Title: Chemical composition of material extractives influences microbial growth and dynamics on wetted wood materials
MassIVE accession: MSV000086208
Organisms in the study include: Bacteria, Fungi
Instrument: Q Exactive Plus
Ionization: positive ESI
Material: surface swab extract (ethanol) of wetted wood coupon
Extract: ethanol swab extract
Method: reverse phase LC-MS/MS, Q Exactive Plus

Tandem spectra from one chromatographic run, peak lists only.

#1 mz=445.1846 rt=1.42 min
Tall, > 25 %: [262.1282, 104.1069, 184.0636]
Medium, 5–25 %: [263.1306]
Short, ≤ 5 %: [73.0467, 149.0450, 216.1232]

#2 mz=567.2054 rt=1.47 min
Tall, > 25 %: [104.1069, 287.1624]
Medium, 5–25 %: [184.0640]
Short, ≤ 5 %: [353.0907, 286.0892, 300.1583, 235.0654, 265.0765, 335.6660, 250.9237, 398.1088, 368.1116]

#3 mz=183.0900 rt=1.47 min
Tall, > 25 %: [104.1069, 69.0336]
Medium, 5–25 %: [83.0491]
Short, ≤ 5 %: [147.0650, 85.0284, 111.0441, 129.0546, 99.0441, 86.0965, 57.0337, 87.0443]

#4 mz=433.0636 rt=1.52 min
Tall, > 25 %: [237.0054, 255.0160, 297.0262]
Medium, 5–25 %: [312.0129, 184.0637, 322.0343, 325.0215, 104.1066, 98.9840, 309.0273, 132.9581, 173.9611, 415.0541, 199.9767, 169.9661, 313.0197, 238.0075, 218.9960]
Short, ≤ 5 %: [114.9477, 188.9845, 236.0085, 157.9658, 256.0185, 311.0054, 205.9876, 323.0352, 182.9739, 174.9680, 296.0270]

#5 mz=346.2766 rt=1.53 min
Tall, > 25 %: [75.0260, 286.2192, 304.2295]
Medium, 5–25 %: [117.0729, 93.0366, 287.2216, 184.0637]
Short, ≤ 5 %: [230.2120, 69.0334, 242.2307, 305.2325, 89.0415, 260.2422]

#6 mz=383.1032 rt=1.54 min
Tall, > 25 %: [184.0637, 199.2168, 104.1069, 209.0489]
Medium, 5–25 %: [200.2206, 69.0335, 265.0778, 194.0713, 200.0437, 202.0592, 223.0660, 216.0386, 147.0653]
Short, ≤ 5 %: [175.0589, 186.2052, 183.0871, 85.0283, 173.0298, 293.0743, 78.9471, 99.0438, 80.0933, 51.0267]

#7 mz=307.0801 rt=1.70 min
Tall, > 25 %: [98.9841, 85.0284, 97.0284, 84.0444]
Medium, 5–25 %: [69.0336, 127.0387, 113.0598, 61.0286, 145.0497, 130.0499, 95.0490, 159.0653, 83.0491, 109.0284]
Short, ≤ 5 %: [91.0390, 67.0543, 186.0762, 197.9618, 71.0492, 231.0428, 99.0442, 160.0431, 57.0338, 169.9665, 87.0439, 157.9673, 81.0334, 177.0314, 95.0547]

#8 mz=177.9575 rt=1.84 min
Tall, > 25 %: [149.0231]
Medium, 5–25 %: [150.0264, 113.9634, 118.0318, 69.0335, 75.0261, 159.9457]
Short, ≤ 5 %: [147.0432, 85.0283, 96.9606, 141.9583, 140.9857, 83.0489, 95.0490, 97.9686, 115.0388, 128.9505, 101.9966, 73.0283, 113.0595, 57.0336, 97.0283, 119.0488, 111.0019, 59.0492, 136.0428, 136.9314]

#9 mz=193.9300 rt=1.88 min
Tall, > 25 %: [129.0180, 139.0024, 111.0075]
Medium, 5–25 %: [68.9971, 89.0597, 140.0057, 157.0129, 130.0217, 81.0333, 193.9300, 141.9795, 163.0754, 104.0084, 133.0859, 135.0439]
Short, ≤ 5 %: [122.0190, 107.9595, 112.0106, 177.0905, 164.9839, 170.9140, 109.0286, 98.9838, 87.0074, 147.0284, 136.9311]

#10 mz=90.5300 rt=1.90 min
Tall, > 25 %: [56.9650, 72.9370, 65.0387]
Medium, 5–25 %: [72.0807, 82.0136, 61.0073, 70.0124, 71.0289, 62.0238]
Short, ≤ 5 %: [70.9804, 61.0284, 79.0174]

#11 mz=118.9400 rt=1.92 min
Tall, > 25 %: [91.0541]
Medium, 5–25 %: [103.0541, 58.0653, 72.9369, 82.0135, 75.0258]
Short, ≤ 5 %: [115.9639, 72.0807, 56.9422, 118.9426, 93.0697, 102.0127, 77.0226, 100.9565, 92.0575, 90.9474, 88.0040, 100.0244, 59.0730]

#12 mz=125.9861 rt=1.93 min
Tall, > 25 %: [84.9597, 98.9841, 81.0698, 81.0336, 79.0542]
Medium, 5–25 %: [69.0334, 109.1010, 109.0282, 67.9348, 109.0648, 89.9397, 97.0282, 67.0542, 83.0489, 98.0597, 111.0207, 107.0853, 85.0647, 56.9651, 85.9454, 84.9374, 69.0698, 108.9614, 71.0490]
Short, ≤ 5 %: [53.0387, 80.0202, 55.0544]

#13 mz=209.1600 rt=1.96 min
Tall, > 25 %: [115.1229, 129.0181, 95.0491, 139.0024, 67.0543, 111.0076]
Medium, 5–25 %: [157.0131, 147.0286, 175.0238]
Short, ≤ 5 %: [65.0387, 136.0757, 116.1262, 96.0524, 68.9970, 177.0547]

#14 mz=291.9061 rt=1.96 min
Tall, > 25 %: [250.8799, 129.0180, 139.0027, 111.0074]
Medium, 5–25 %: [268.8905, 157.0132, 84.0443, 98.9840, 68.9970, 96.9604, 178.9073, 206.2312]
Short, ≤ 5 %: [128.9499, 212.2195, 90.9473, 130.9667, 190.9416, 79.9502, 117.9597, 53.8999, 56.9403]

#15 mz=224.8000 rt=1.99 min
Tall, > 25 %: [130.1421, 129.1384, 95.0490, 96.0523, 67.0543, 68.0576]
Medium, 5–25 %: [167.1258]
Short, ≤ 5 %: [131.1457, 65.0387, 128.1262, 97.0546]

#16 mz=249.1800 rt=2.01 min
Tall, > 25 %: [161.0958, 118.0775]
Medium, 5–25 %: [176.1190, 117.9595, 160.1243, 162.0996]
Short, ≤ 5 %: [133.1012, 158.9619, 150.0680, 133.0646]

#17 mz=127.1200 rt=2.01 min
Tall, > 25 %: [98.9840]
Medium, 5–25 %: [127.1226, 81.0698, 84.0806, 81.0333, 109.1011]
Short, ≤ 5 %: [83.0853, 109.0285, 79.0540, 85.0645, 112.0993, 69.0333, 67.0541, 109.0648, 70.0651, 82.0135, 55.0543]

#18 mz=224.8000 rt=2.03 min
Tall, > 25 %: [130.1420, 129.1383, 95.0489, 96.0522, 67.0542, 68.0575]
Short, ≤ 5 %: [167.1257, 65.0385, 131.1458, 97.0535, 128.1260]

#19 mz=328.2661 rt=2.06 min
Tall, > 25 %: [75.0260, 98.9840, 238.9292]
Medium, 5–25 %: [174.9099, 286.2203, 172.9142]
Short, ≤ 5 %: [86.0959, 182.9729, 72.0089, 84.0463, 57.9204]

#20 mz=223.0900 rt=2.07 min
Tall, > 25 %: [129.1385, 95.0491, 67.0543]
Short, ≤ 5 %: [130.1423, 166.1225, 96.0524, 65.0387]

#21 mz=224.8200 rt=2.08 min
Tall, > 25 %: [130.1421, 129.1384, 95.0490, 96.0523, 67.0542]
Medium, 5–25 %: [68.0576]
Short, ≤ 5 %: [167.1259, 65.0386, 131.1457, 128.1261, 66.0420]

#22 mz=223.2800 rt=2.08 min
Tall, > 25 %: [129.1384, 95.0490, 67.0542]
Short, ≤ 5 %: [130.1420, 166.1228, 96.0523, 65.0387]

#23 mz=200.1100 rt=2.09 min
Tall, > 25 %: [98.9841, 127.0154]
Medium, 5–25 %: [129.0547, 69.0699]
Short, ≤ 5 %: [69.0336, 137.9642, 165.0759, 83.0493, 99.0442, 111.1170, 111.0439, 183.0870]

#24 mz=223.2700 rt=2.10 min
Tall, > 25 %: [129.1384, 95.0490, 67.0543]
Medium, 5–25 %: [130.1421]
Short, ≤ 5 %: [166.1223, 96.0523, 65.0387]

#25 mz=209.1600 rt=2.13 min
Tall, > 25 %: [115.1229, 95.0490, 67.0543]
Medium, 5–25 %: [129.0181]
Short, ≤ 5 %: [139.0025, 116.1261, 65.0387, 96.0523, 111.0077, 177.0542, 152.1067, 147.0284, 157.0129]

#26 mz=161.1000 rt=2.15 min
Tall, > 25 %: [133.0647, 84.9596, 118.0317, 75.0260, 86.0963, 113.9635, 92.0524]
Medium, 5–25 %: [117.0698, 99.9692, 101.0598, 74.0420, 136.0426, 119.0320, 97.9687, 105.0699, 125.9858]
Short, ≤ 5 %: [98.9612, 72.9369, 114.9666, 117.9796, 87.0439, 93.0519, 134.0680, 114.9565, 119.0855, 80.0970, 125.0584, 80.0824, 97.0284]

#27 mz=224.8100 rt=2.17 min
Tall, > 25 %: [130.1422, 129.1385, 95.0490, 96.0523, 67.0543, 68.0576]
Medium, 5–25 %: [167.1258]
Short, ≤ 5 %: [65.0386, 131.1454, 97.0538, 111.9679, 66.0418]

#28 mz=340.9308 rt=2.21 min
Tall, > 25 %: [118.0860, 72.9608]
Medium, 5–25 %: [174.9685, 97.0279, 190.9632, 55.9344, 73.9449, 213.8280, 156.9728, 147.9439, 67.0368, 53.0183]

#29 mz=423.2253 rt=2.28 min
Tall, > 25 %: [129.1385, 223.1802, 95.0490]
Medium, 5–25 %: [67.0543, 224.1836]
Short, ≤ 5 %: [166.1226, 129.8568, 224.8148, 132.0377]

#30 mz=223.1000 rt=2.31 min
Tall, > 25 %: [129.1384, 95.0490, 67.0542]
Medium, 5–25 %: [149.0231]
Short, ≤ 5 %: [166.1225, 65.0387]

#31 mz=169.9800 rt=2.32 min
Tall, > 25 %: [128.9505, 107.0853, 96.9609, 93.0698, 123.1167]
Medium, 5–25 %: [81.0698, 109.1011, 133.1006, 113.9636, 141.0546, 95.0852, 72.9369, 151.1118, 109.0282, 67.0542, 111.0803, 79.0541, 69.0696, 70.9576, 109.0648, 151.0389, 105.0695, 129.9585]
Short, ≤ 5 %: [111.0438, 123.0807, 107.9595, 83.0492, 80.9925, 125.0597, 110.0087, 114.9713, 97.0646, 83.0852, 124.1202, 135.0804, 71.0490]

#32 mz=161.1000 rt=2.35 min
Tall, > 25 %: [133.0646, 144.0806, 113.9635, 118.0317, 84.9595, 75.0259]
Medium, 5–25 %: [92.0525, 117.0698, 99.9689, 97.9685, 117.9798, 72.9371, 98.9612, 101.0596, 74.0419]
Short, ≤ 5 %: [114.9650, 134.0680, 125.9860, 115.9636, 143.0856, 119.0856, 97.0645, 136.0426, 114.9564, 145.0839, 119.9570, 93.0361, 141.9588, 120.0287, 116.9720, 105.0698, 91.0541, 127.0749, 119.0325, 127.9783, 102.9099]

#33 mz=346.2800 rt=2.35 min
Tall, > 25 %: [75.0260, 286.2191, 304.2296]
Medium, 5–25 %: [117.0727, 287.2209, 93.0363, 230.2114]
Short, ≤ 5 %: [242.2293, 226.9399, 238.9996]

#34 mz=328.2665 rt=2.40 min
Tall, > 25 %: [98.9841, 75.0260]
Medium, 5–25 %: [117.0730]
Short, ≤ 5 %: [214.0493, 286.2205, 150.9682, 67.9910, 96.0524, 262.1062]

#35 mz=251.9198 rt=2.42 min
Tall, > 25 %: [120.0569, 56.9650, 149.0230, 97.9912, 55.9346]
Medium, 5–25 %: [59.0492, 84.9595, 73.9448, 163.0752, 152.0472, 121.0602, 105.0334]
Short, ≤ 5 %: [150.0268, 162.1037, 89.9398, 106.9666, 160.9884, 116.9642, 113.9638, 72.9610, 89.8965, 182.9860, 156.1728, 72.9377, 162.0371, 74.9759, 85.0943, 71.9058, 75.9700]

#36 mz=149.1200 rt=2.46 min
Tall, > 25 %: [73.0647, 59.0493, 121.0283]
Medium, 5–25 %: [130.9663, 89.9397, 105.0335, 113.9633, 65.0384, 132.0036, 131.0492, 131.9295, 72.9368]
Short, ≤ 5 %: [93.0335, 87.0438, 113.9399, 122.0316, 74.0678, 121.0644]

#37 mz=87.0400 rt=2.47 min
Tall, > 25 %: [87.0439, 56.9650, 70.0651]
Short, ≤ 5 %: [69.0334, 61.0070, 72.9370, 61.0257, 63.0002]

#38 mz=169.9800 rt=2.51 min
Tall, > 25 %: [128.9505, 107.0854, 96.9608]
Medium, 5–25 %: [113.9634, 133.1010, 93.0696, 109.1010, 123.1164, 72.9369, 151.1120, 141.0544, 81.0697, 111.0800, 70.9579]
Short, ≤ 5 %: [114.9713, 95.0852, 67.0541, 122.9686, 110.0086, 129.9588, 80.9925, 69.0698, 109.0280, 57.0699, 55.9344, 91.0537, 105.0694, 79.0540, 109.0645, 135.1164, 111.0437, 71.0489, 153.1271, 151.0395, 134.1040, 78.9192]

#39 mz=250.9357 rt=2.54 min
Tall, > 25 %: [120.0569, 149.0233, 162.0993]
Medium, 5–25 %: [56.9650, 161.0961, 163.0755, 152.0470, 59.0492, 55.9345, 113.9637]
Short, ≤ 5 %: [119.0811, 106.9662, 84.9599, 73.9449, 105.0334, 98.9841, 134.9581, 119.9571, 72.9611, 136.9721, 97.9913, 119.0636, 118.0775, 163.1029, 76.0814]

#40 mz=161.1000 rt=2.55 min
Tall, > 25 %: [133.0646, 113.9635, 84.9596, 118.0318, 75.0260, 92.0524]
Medium, 5–25 %: [99.9691, 101.0597, 98.9612, 117.9795, 117.0699, 97.9686, 72.9370, 114.9662, 56.9424, 136.0423, 114.9562, 74.0419, 141.9585, 105.0698]
Short, ≤ 5 %: [134.0683, 119.9574, 125.9858, 87.0438, 115.9637, 127.0749, 91.0543, 119.0313, 143.0854, 115.0544, 116.9718, 131.0493, 120.0286, 93.0366, 152.9399, 94.9005]
